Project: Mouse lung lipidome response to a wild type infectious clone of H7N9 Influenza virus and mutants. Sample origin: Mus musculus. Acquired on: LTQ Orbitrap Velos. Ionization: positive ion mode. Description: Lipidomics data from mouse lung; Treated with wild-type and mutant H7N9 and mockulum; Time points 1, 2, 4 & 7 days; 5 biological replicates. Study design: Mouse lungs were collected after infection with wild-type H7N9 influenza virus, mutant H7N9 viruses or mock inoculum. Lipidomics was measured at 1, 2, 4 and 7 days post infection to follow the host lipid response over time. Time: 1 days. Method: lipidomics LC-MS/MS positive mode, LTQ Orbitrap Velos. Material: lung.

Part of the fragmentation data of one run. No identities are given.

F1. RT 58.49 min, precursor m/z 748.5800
#1 184.0351  964
#2 184.9640  106
#3 364.2478  130
#4 385.3708  56
#5 605.5826  92
#6 606.6597  131
#7 607.6084  999
#8 624.6476  130

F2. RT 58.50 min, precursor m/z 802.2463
#1 120.9663  76
#2 164.0083  104
#3 184.0732  999
#4 185.0770  113
#5 660.5405  64
#6 758.5178  51

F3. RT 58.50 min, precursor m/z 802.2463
#1 183.9989  451
#2 185.0462  57
#3 418.3231  120
#4 660.5333  173
#5 661.6274  125
#6 677.6205  93
#7 678.6237  183
#8 679.5579  85
#9 742.6309  46
#10 743.5131  40
#11 757.6470  70
#12 758.5651  999
#13 759.5479  743
#14 783.7612  84
#15 784.6984  101

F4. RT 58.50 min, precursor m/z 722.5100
#1 184.0732  999
#2 185.0768  263
#3 186.0778  104
#4 598.5525  120

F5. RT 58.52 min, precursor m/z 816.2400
#1 183.9867  999
#2 185.0170  163
#3 185.9932  99
#4 630.6045  124
#5 631.5902  218
#6 674.5610  63
#7 675.6316  174
#8 756.7328  63
#9 757.5667  818
#10 758.5071  46
#11 772.6202  79
#12 773.5505  218
#13 797.7103  161
#14 798.7156  94

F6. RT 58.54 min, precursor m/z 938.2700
#1 249.9303  295
#2 282.1077  271
#3 341.0659  769
#4 342.1435  331
#5 343.0950  489
#6 355.1558  968
#7 357.1756  784
#8 361.3357  290
#9 371.0721  600
#10 373.1884  286
#11 429.2541  794
#12 431.0236  548
#13 445.1140  716
#14 447.3019  666
#15 575.4290  368
#16 610.7446  273
#17 654.3143  408
#18 741.2788  347
#19 878.4562  509
#20 879.7345  486
#21 880.7681  343
#22 920.0341  999

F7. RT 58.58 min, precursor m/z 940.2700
#1 281.0266  214
#2 343.1155  286
#3 357.0548  200
#4 371.1950  212
#5 373.0968  377
#6 389.4628  198
#7 429.2169  181
#8 446.1369  317
#9 600.1166  161
#10 625.7720  238
#11 782.5189  349
#12 797.5117  210
#13 851.9108  192
#14 856.6552  169
#15 880.4441  598
#16 882.0583  171
#17 891.2546  343
#18 894.0591  206
#19 904.2534  451
#20 922.0394  999
#21 922.8380  766
#22 923.8970  177

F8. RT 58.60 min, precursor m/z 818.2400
#1 120.9662  223
#2 146.9818  152
#3 164.0083  337
#4 184.0732  999
#5 185.0772  61
#6 613.5565  51
#7 635.5362  103
#8 655.5650  239
#9 677.5476  529
#10 759.5294  132
#11 775.5239  51

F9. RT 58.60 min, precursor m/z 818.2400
#1 183.9689  147
#2 632.6575  42
#3 633.6052  130
#4 677.6128  829
#5 695.6366  68
#6 757.7770  41
#7 758.6127  239
#8 759.5739  999
#9 774.6917  65
#10 775.5862  981
#11 799.7555  62

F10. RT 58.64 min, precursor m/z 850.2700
#1 184.0180  358
#2 267.0060  228
#3 281.0283  216
#4 341.0358  236
#5 343.0798  220
#6 355.0490  470
#7 356.1202  250
#8 357.0800  499
#9 371.1349  795
#10 372.0997  377
#11 373.0847  482
#12 429.0456  287
#13 431.0961  294
#14 445.1293  543
#15 446.1646  408
#16 447.1068  578
#17 478.3373  204
#18 521.1627  236
#19 768.7134  231
#20 790.6266  805
#21 791.5800  999
#22 832.6520  295

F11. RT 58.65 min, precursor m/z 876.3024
#1 183.9938  323
#2 341.0740  217
#3 355.1953  250
#4 371.1997  266
#5 429.1189  146
#6 445.1201  275
#7 577.4946  394
#8 578.4080  334
#9 691.7366  191
#10 756.6809  191
#11 791.7302  124
#12 798.6425  143
#13 799.4681  138
#14 812.8577  124
#15 813.9017  213
#16 815.0305  169
#17 815.7467  439
#18 816.6620  999
#19 817.6450  684
#20 818.7489  234
#21 857.7094  773
#22 858.6006  885

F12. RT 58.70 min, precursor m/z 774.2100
#1 184.0623  211
#2 207.0296  74
#3 237.0729  999
#4 311.0880  155
#5 355.0923  118
#6 371.0994  165
#7 385.2265  62
#8 429.1117  81
#9 459.1898  50
#10 503.0995  55
#11 632.7285  115
#12 633.6210  82
#13 650.6706  111
#14 731.5907  255

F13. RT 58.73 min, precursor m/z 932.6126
#1 506.5841  126
#2 507.5177  84
#3 527.2826  91
#4 627.6398  827
#5 630.3812  125
#6 694.4674  122
#7 718.6274  91
#8 762.4009  145
#9 764.3538  87
#10 830.6830  185
#11 832.8737  87
#12 843.7094  113
#13 851.9130  135
#14 855.2952  93
#15 869.7454  224
#16 870.5736  118
#17 872.4331  180
#18 873.6719  92
#19 887.8842  107
#20 896.7562  180
#21 914.5913  999
#22 915.4484  130

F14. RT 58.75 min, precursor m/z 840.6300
#1 184.0014  999
#2 185.0696  159
#3 186.0414  46
#4 655.6068  892
#5 780.6823  74
#6 781.6536  59
#7 782.7051  56
#8 822.6793  53

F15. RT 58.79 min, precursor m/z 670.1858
#1 149.0450  291
#2 167.0554  59
#3 221.0844  309
#4 225.0430  269
#5 239.0949  163
#6 281.0514  108
#7 283.2635  135
#8 284.2668  121
#9 285.0099  219
#10 299.0620  164
#11 311.2946  129
#12 312.2979  138
#13 341.0182  632
#14 355.0701  572
#15 359.0288  999
#16 400.9851  108
#17 418.9960  55
#18 429.0890  295
#19 475.0037  58

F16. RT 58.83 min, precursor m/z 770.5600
#1 184.0474  201
#2 628.6884  69
#3 629.6123  999
#4 630.2549  42
#5 710.6105  254
#6 711.5784  210
#7 726.5900  91
#8 727.5719  76

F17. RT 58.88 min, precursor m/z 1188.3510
#1 455.5114  407
#2 592.4686  426
#3 619.5048  395
#4 710.4363  519
#5 734.3486  363
#6 796.6580  369
#7 810.2789  397
#8 814.9371  370
#9 853.0239  409
#10 901.5613  308
#11 920.6187  266
#12 935.0228  556
#13 964.5167  287
#14 1000.8094  553
#15 1027.6785  999
#16 1047.9961  265
#17 1129.6810  491
#18 1154.7885  589
#19 1170.4601  604
#20 1171.1117  293
#21 1172.0382  443
#22 1172.6698  617

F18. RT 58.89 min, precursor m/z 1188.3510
#1 339.1760  231
#2 750.1433  252
#3 762.8342  213
#4 781.9058  229
#5 783.5670  296
#6 853.8807  214
#7 926.1683  218
#8 959.7698  999
#9 960.7953  546
#10 990.8992  340
#11 1012.3916  309
#12 1019.5249  220
#13 1030.2368  217
#14 1033.9133  468
#15 1069.1559  414
#16 1111.5903  219
#17 1117.0524  375
#18 1129.8826  331
#19 1144.0448  385
#20 1169.3013  210
#21 1170.0464  259
#22 1170.9142  216

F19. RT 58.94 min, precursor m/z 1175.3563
#1 267.0450  129
#2 281.1406  345
#3 282.0780  100
#4 324.9975  77
#5 341.0431  337
#6 342.0532  105
#7 342.9760  147
#8 355.0778  999
#9 356.1461  325
#10 357.1028  288
#11 371.0762  331
#12 372.1470  87
#13 373.0765  76
#14 429.1505  885
#15 430.0906  371
#16 431.1802  464
#17 445.2181  215
#18 503.2249  295
#19 504.2642  174
#20 505.1693  353
#21 577.2556  74
#22 1113.3407  550

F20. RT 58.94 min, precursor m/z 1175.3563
#1 265.0446  70
#2 267.0675  185
#3 281.0592  335
#4 282.1311  75
#5 326.8036  82
#6 341.0351  284
#7 342.0750  67
#8 355.0700  905
#9 356.0699  378
#10 371.1178  231
#11 372.1163  106
#12 429.0902  999
#13 430.1254  567
#14 445.1482  217
#15 446.1233  119
#16 503.2095  376
#17 504.1906  286
#18 577.2656  79
#19 578.2119  64
#20 652.1876  65
#21 1096.5527  74
#22 1112.2715  590

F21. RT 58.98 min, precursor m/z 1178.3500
#1 267.0200  188
#2 281.0540  357
#3 282.9866  232
#4 342.1329  208
#5 343.0824  233
#6 343.9254  315
#7 355.2153  350
#8 356.1047  463
#9 357.1426  574
#10 358.0887  349
#11 372.2664  288
#12 373.1415  188
#13 429.1579  738
#14 430.2050  359
#15 431.2726  999
#16 432.1807  246
#17 433.0798  248
#18 445.2161  212
#19 505.2294  427
#20 578.1554  266
#21 841.7427  168
#22 1115.1976  504

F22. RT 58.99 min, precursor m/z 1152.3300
#1 101.0125  951
#2 176.0628  782
#3 212.8023  728
#4 273.1074  977
#5 291.1876  878
#6 293.3155  843
#7 317.3290  891
#8 366.1918  999
#9 510.5370  924
#10 1022.7932  936

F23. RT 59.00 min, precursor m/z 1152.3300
#1 1117.2181  37
#2 1152.3468  999

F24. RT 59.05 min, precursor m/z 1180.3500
#1 281.0448  303
#2 283.0717  263
#3 326.9962  269
#4 343.0191  304
#5 343.9632  247
#6 355.1245  496
#7 356.0814  243
#8 357.0876  999
#9 358.1166  350
#10 372.9845  403
#11 429.1570  455
#12 430.1407  568
#13 431.1286  608
#14 432.1534  461
#15 433.1870  324
#16 446.2036  232
#17 448.9998  479
#18 504.0507  218
#19 505.0379  267
#20 506.2663  225
#21 1101.1119  215
#22 1117.3319  921

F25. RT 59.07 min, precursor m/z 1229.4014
#1 394.1316  345
#2 497.4565  299
#3 573.5728  249
#4 679.0430  233
#5 844.7163  333
#6 847.2290  212
#7 986.2712  391
#8 1060.3260  361
#9 1088.1604  355
#10 1098.7952  213
#11 1131.9846  228
#12 1136.9133  267
#13 1140.2261  418
#14 1151.8308  225
#15 1159.1265  305
#16 1169.8577  492
#17 1182.9534  276
#18 1194.5868  338
#19 1197.4913  249
#20 1199.1842  327
#21 1211.0479  590
#22 1212.1058  999

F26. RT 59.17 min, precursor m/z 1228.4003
#1 523.4514  252
#2 624.3496  357
#3 664.7401  333
#4 677.6891  317
#5 696.6753  279
#6 710.7748  269
#7 743.7122  282
#8 772.6730  490
#9 821.5479  244
#10 823.0151  999
#11 833.7048  361
#12 867.4781  351
#13 927.4238  463
#14 953.7058  260
#15 972.6638  257
#16 1080.0742  574
#17 1137.0706  260
#18 1168.7769  311
#19 1170.0573  489
#20 1196.9550  261
#21 1210.0596  954
#22 1211.0389  613

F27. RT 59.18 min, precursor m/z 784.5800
#1 309.2696  101
#2 601.5924  142
#3 724.7133  120
#4 725.5614  999

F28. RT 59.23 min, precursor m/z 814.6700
#1 183.9949  999
#2 185.0259  230
#3 185.9863  92
#4 629.6301  66
#5 673.5739  60
#6 754.6967  60
#7 755.5646  54
#8 756.6733  58
#9 771.6506  99
#10 795.7805  47
#11 796.7288  114

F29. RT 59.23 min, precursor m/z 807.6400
#1 146.9818  119
#2 184.0731  125
#3 418.3398  43
#4 624.5682  999
#5 748.5605  347

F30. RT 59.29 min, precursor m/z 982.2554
#1 267.0066  199
#2 281.0680  480
#3 325.0188  98
#4 341.0011  334
#5 355.0461  999
#6 371.0172  635
#7 429.0758  517
#8 430.2252  104
#9 431.2438  148
#10 445.1365  701
#11 503.1942  201
#12 505.0656  75
#13 519.0735  247
#14 701.6326  78
#15 729.6401  71
#16 743.3341  67
#17 784.6464  74
#18 835.7698  94
#19 922.0032  66
#20 923.0740  123
#21 963.8378  293
#22 964.7616  285

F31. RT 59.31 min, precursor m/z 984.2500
#1 251.0506  312
#2 265.3347  299
#3 267.0502  306
#4 281.0576  536
#5 341.1033  589
#6 342.0490  247
#7 343.1931  387
#8 355.1730  999
#9 356.0510  403
#10 357.1656  333
#11 371.1810  625
#12 429.1887  540
#13 431.2602  456
#14 446.1902  387
#15 505.2633  373
#16 521.3241  244
#17 784.6272  287
#18 837.9398  394
#19 926.7439  431
#20 949.1344  540
#21 965.9662  737
#22 966.8525  522

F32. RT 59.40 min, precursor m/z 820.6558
#1 184.0089  673
#2 635.7170  251
#3 636.7760  43
#4 637.6324  60
#5 678.6084  106
#6 679.5950  999
#7 680.5298  51
#8 697.6741  74
#9 739.8744  83
#10 757.8864  90
#11 759.7963  67
#12 760.6418  342
#13 761.5844  756
#14 762.6646  667
#15 771.3540  139
#16 775.8922  60
#17 776.8146  147
#18 777.6010  645
#19 778.6470  59
#20 802.7284  219
#21 803.6722  49
#22 820.6508  415

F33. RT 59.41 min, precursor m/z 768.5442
#1 627.6020  999
#2 709.5885  620
#3 725.5928  165

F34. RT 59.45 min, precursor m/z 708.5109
#1 184.0732  137
#2 439.2034  47
#3 495.2658  657
#4 551.3280  999
#5 607.3909  601
#6 663.4531  123

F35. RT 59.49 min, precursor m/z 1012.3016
#1 265.1074  59
#2 281.0832  403
#3 341.0211  96
#4 355.0468  450
#5 371.1613  120
#6 429.1710  774
#7 445.2193  117
#8 503.1293  610
#9 725.3174  105
#10 808.5618  74
#11 810.9200  85
#12 818.7268  71
#13 900.6637  102
#14 953.7616  66
#15 954.9249  61
#16 955.6584  471
#17 956.6658  999
#18 962.4277  138
#19 963.2776  964
#20 977.3944  356
#21 994.0609  126
#22 994.7971  128

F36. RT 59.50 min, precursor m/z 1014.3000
#1 281.1802  148
#2 341.1194  146
#3 343.1138  88
#4 355.0536  256
#5 356.1434  135
#6 429.1537  199
#7 430.1463  141
#8 431.1862  188
#9 447.1742  77
#10 503.1736  321
#11 504.1870  139
#12 505.2284  291
#13 810.7745  110
#14 955.9335  77
#15 957.5380  73
#16 958.6252  93
#17 963.6017  85
#18 964.6138  202
#19 965.4106  999
#20 979.4059  356
#21 996.2280  192
#22 997.0500  110

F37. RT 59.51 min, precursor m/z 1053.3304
#1 281.1160  188
#2 403.2833  168
#3 444.4778  166
#4 714.1678  649
#5 737.5972  207
#6 747.6228  190
#7 772.4521  283
#8 784.7692  296
#9 786.3235  367
#10 812.6985  277
#11 833.8762  155
#12 840.7148  157
#13 913.9922  300
#14 922.7917  161
#15 964.9230  220
#16 993.7083  311
#17 996.4393  181
#18 997.8652  207
#19 1021.2706  181
#20 1034.9866  999
#21 1035.8827  675
#22 1036.7549  184

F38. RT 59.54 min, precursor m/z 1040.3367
#1 249.0280  41
#2 265.0562  55
#3 267.0474  70
#4 280.9919  354
#5 325.1430  40
#6 340.9993  189
#7 355.0339  434
#8 371.1330  172
#9 415.0784  41
#10 429.1138  999
#11 445.1944  168
#12 503.1773  825
#13 519.2358  64
#14 962.4498  110
#15 963.4174  309
#16 977.3450  226

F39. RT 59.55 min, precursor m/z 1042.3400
#1 281.1595  638
#2 283.0429  250
#3 325.0708  149
#4 341.1384  299
#5 343.2037  205
#6 355.1448  962
#7 356.1365  487
#8 357.1633  497
#9 371.2147  568
#10 372.1856  170
#11 373.1611  218
#12 429.1909  882
#13 430.1805  999
#14 431.1840  799
#15 445.1840  167
#16 503.1678  674
#17 504.1011  846
#18 505.2336  704
#19 521.3159  210
#20 965.3187  887
#21 979.3497  734
#22 1024.1370  153

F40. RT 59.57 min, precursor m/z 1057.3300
#1 282.1967  171
#2 312.0966  254
#3 356.0149  231
#4 433.2455  722
#5 434.3718  982
#6 505.2104  365
#7 506.1741  207
#8 645.6899  199
#9 672.5364  179
#10 723.8098  170
#11 725.4775  249
#12 740.6160  431
#13 759.9882  170
#14 781.6306  184
#15 785.6025  377
#16 810.8135  169
#17 997.2390  457
#18 998.6244  237
#19 1012.9105  314
#20 1038.9156  311
#21 1039.9137  999
#22 1040.7404  255

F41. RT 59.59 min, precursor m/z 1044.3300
#1 281.0146  183
#2 283.0736  170
#3 284.0923  141
#4 342.1156  220
#5 343.1771  223
#6 356.2222  167
#7 358.1247  183
#8 371.1750  184
#9 429.1600  147
#10 430.1151  208
#11 431.1383  999
#12 432.1525  343
#13 433.1730  232
#14 503.1342  139
#15 504.0287  662
#16 505.1271  373
#17 507.1614  246
#18 886.0148  135
#19 966.0645  160
#20 967.2792  421
#21 981.2512  549
#22 1026.8481  175

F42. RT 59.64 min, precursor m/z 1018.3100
#1 1017.4900  276
#2 1018.3812  999

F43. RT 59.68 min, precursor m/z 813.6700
#1 184.0226  999
#2 185.0059  189
#3 185.9934  42
#4 628.6154  104
#5 752.5748  43
#6 753.5853  242
#7 754.6044  132
#8 794.7512  41
#9 795.7504  174

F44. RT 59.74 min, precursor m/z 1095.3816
#1 414.9457  532
#2 418.2813  388
#3 524.8423  420
#4 623.6047  413
#5 671.8148  300
#6 703.6918  325
#7 708.3510  296
#8 731.5792  362
#9 787.1676  585
#10 787.8560  356
#11 803.0189  497
#12 810.7185  999
#13 858.3727  447
#14 868.4797  418
#15 908.6243  385
#16 997.8677  556
#17 1035.8909  348
#18 1037.0331  651
#19 1037.7686  716
#20 1038.7500  488
#21 1041.0842  291
#22 1078.5997  966

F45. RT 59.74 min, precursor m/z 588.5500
#1 100.1124  68
#2 250.2528  109
#3 262.2528  999
#4 280.2631  175
#5 283.2625  50

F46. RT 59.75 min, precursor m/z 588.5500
#1 250.2719  45
#2 262.2651  612
#3 280.3292  59
#4 313.2982  222
#5 314.2478  298
#6 315.3559  210
#7 326.4043  46
#8 507.4400  41
#9 525.3194  105
#10 552.6173  57
#11 553.5803  579
#12 558.6466  162
#13 569.7678  52
#14 570.6350  999
#15 571.5530  522

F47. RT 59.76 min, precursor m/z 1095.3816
#1 269.3329  407
#2 317.2681  265
#3 488.9221  223
#4 509.4407  345
#5 512.3329  244
#6 600.2070  328
#7 603.9720  211
#8 608.5499  247
#9 657.7183  279
#10 662.8609  239
#11 717.8481  335
#12 729.6846  333
#13 784.6436  297
#14 864.8004  259
#15 905.8810  380
#16 911.9861  257
#17 971.9775  357
#18 1003.6967  235
#19 1007.7269  345
#20 1057.8600  233
#21 1077.2236  255
#22 1077.9847  999

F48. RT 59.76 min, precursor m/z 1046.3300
#1 342.4051  686
#2 345.1407  513
#3 359.1627  739
#4 429.4869  304
#5 430.3976  542
#6 431.2275  440
#7 432.2403  591
#8 439.4088  303
#9 442.5393  433
#10 448.3423  302
#11 505.3444  999
#12 507.2305  304
#13 727.2137  322
#14 784.8190  407
#15 808.6074  306
#16 879.7059  379
#17 884.7413  367
#18 968.4025  606
#19 969.3507  453
#20 983.0948  624
#21 986.9655  408
#22 1028.6479  502

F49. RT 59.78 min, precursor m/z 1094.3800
#1 496.3973  323
#2 589.5560  247
#3 673.8154  266
#4 784.9811  298
#5 785.6549  262
#6 796.5835  306
#7 810.6036  563
#8 813.7534  287
#9 831.7424  296
#10 959.1317  261
#11 959.9980  245
#12 990.7334  264
#13 1005.9388  317
#14 1017.9790  308
#15 1019.9565  621
#16 1032.8018  465
#17 1034.5812  436
#18 1035.2324  422
#19 1048.8740  391
#20 1051.0540  267
#21 1075.8400  583
#22 1076.9471  999

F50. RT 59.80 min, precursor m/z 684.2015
#1 149.0449  311
#2 167.0554  72
#3 221.0844  381
#4 223.0635  61
#5 225.0430  303
#6 239.0949  191
#7 281.0513  121
#8 285.0098  231
#9 299.0620  174
#10 341.0182  669
#11 355.0701  606
#12 359.0287  999
#13 400.9850  123
#14 418.9953  71
#15 429.0890  375
#16 475.0037  60

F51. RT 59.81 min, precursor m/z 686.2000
#1 149.0449  483
#2 221.0843  583
#3 222.0844  159
#4 223.0791  174
#5 225.0431  421
#6 239.0948  248
#7 281.0515  143
#8 285.0098  189
#9 299.0618  197
#10 341.0179  580
#11 342.0186  366
#12 343.0161  599
#13 355.0700  766
#14 356.0707  419
#15 357.0679  756
#16 359.0288  889
#17 360.0292  507
#18 361.0262  999
#19 402.9832  138
#20 429.0887  416
#21 430.0894  338
#22 431.0872  929

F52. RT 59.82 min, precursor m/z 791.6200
#1 184.0733  999
#2 185.0770  304
#3 186.0777  210

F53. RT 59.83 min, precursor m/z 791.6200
#1 183.9941  999
#2 184.9830  390
#3 185.9935  243
#4 649.6134  40
#5 650.5485  97
#6 732.5229  66
#7 748.5634  144

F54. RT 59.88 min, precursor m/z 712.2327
#1 90.8890  56
#2 97.9765  51
#3 101.9037  55
#4 121.0341  62
#5 121.9410  62
#6 266.2839  999
#7 278.6962  55
#8 291.1668  59
#9 294.3149  469
#10 317.8399  60
#11 366.8153  56
#12 562.3661  61
#13 623.9066  59
#14 643.5108  68
#15 659.1200  67

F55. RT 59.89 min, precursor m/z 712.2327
#1 266.2269  945
#2 280.1405  89
#3 294.3188  635
#4 355.0365  168
#5 371.2239  111
#6 420.4717  94
#7 429.1189  999
#8 439.3193  168
#9 453.4090  109
#10 503.1945  81
#11 565.7611  90
#12 577.3502  110
#13 588.5629  131
#14 592.7841  129
#15 593.3947  324
#16 613.6107  146
#17 653.3463  139
#18 666.3907  397
#19 667.6588  412
#20 693.6935  211
#21 694.8158  252
#22 695.4467  194

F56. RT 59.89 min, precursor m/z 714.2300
#1 266.2889  742
#2 267.3018  877
#3 283.2265  335
#4 311.1457  446
#5 355.0959  142
#6 364.2723  145
#7 373.1471  282
#8 402.3516  204
#9 429.0779  242
#10 430.4476  724
#11 431.1073  735
#12 459.3120  150
#13 551.7260  246
#14 590.6354  122
#15 594.2164  156
#16 595.2242  453
#17 608.6416  124
#18 655.5048  126
#19 656.3929  265
#20 695.8624  534
#21 696.7188  999
#22 697.4661  978

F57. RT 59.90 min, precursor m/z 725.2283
#1 102.0739  44
#2 120.9660  127
#3 146.9817  999
#4 164.0083  168
#5 184.0727  83
#6 222.1623  44
#7 324.9739  42
#8 441.2338  44
#9 542.4949  151
#10 568.3176  48
#11 579.5333  210
#12 600.5681  158
#13 601.5136  180
#14 627.3502  44
#15 647.2750  50
#16 666.4784  52
#17 682.4896  50

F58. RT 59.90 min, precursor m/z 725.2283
#1 361.4042  75
#2 362.3077  48
#3 364.2250  276
#4 365.3336  166
#5 386.2750  44
#6 579.7218  123
#7 600.7263  184
#8 601.5602  999
#9 624.4932  43
#10 627.7163  122
#11 666.6046  163
#12 679.3335  44
#13 680.5601  82
#14 681.5781  337
#15 682.5884  194
#16 706.6873  55
#17 707.6962  116

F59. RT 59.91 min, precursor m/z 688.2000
#1 149.0449  722
#2 151.0417  361
#3 167.0555  206
#4 221.0841  324
#5 222.0849  200
#6 223.0804  351
#7 225.0434  406
#8 226.0435  198
#9 227.0392  358
#10 285.0096  259
#11 287.0070  375
#12 341.0177  200
#13 342.0182  236
#14 343.0160  620
#15 344.0165  258
#16 345.0153  214
#17 357.0679  329
#18 359.0307  319
#19 360.0295  313
#20 361.0261  999
#21 362.0259  437
#22 363.0246  383

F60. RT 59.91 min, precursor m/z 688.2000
#1 341.0637  52
#2 342.0836  58
#3 343.0384  164
#4 344.0504  70
#5 345.0393  66
#6 355.0761  64
#7 356.0798  67
#8 357.1022  197
#9 358.0935  96
#10 359.0793  109
#11 429.1400  166
#12 430.1399  329
#13 431.1206  999
#14 432.1249  641
#15 433.1294  880
#16 670.9658  45
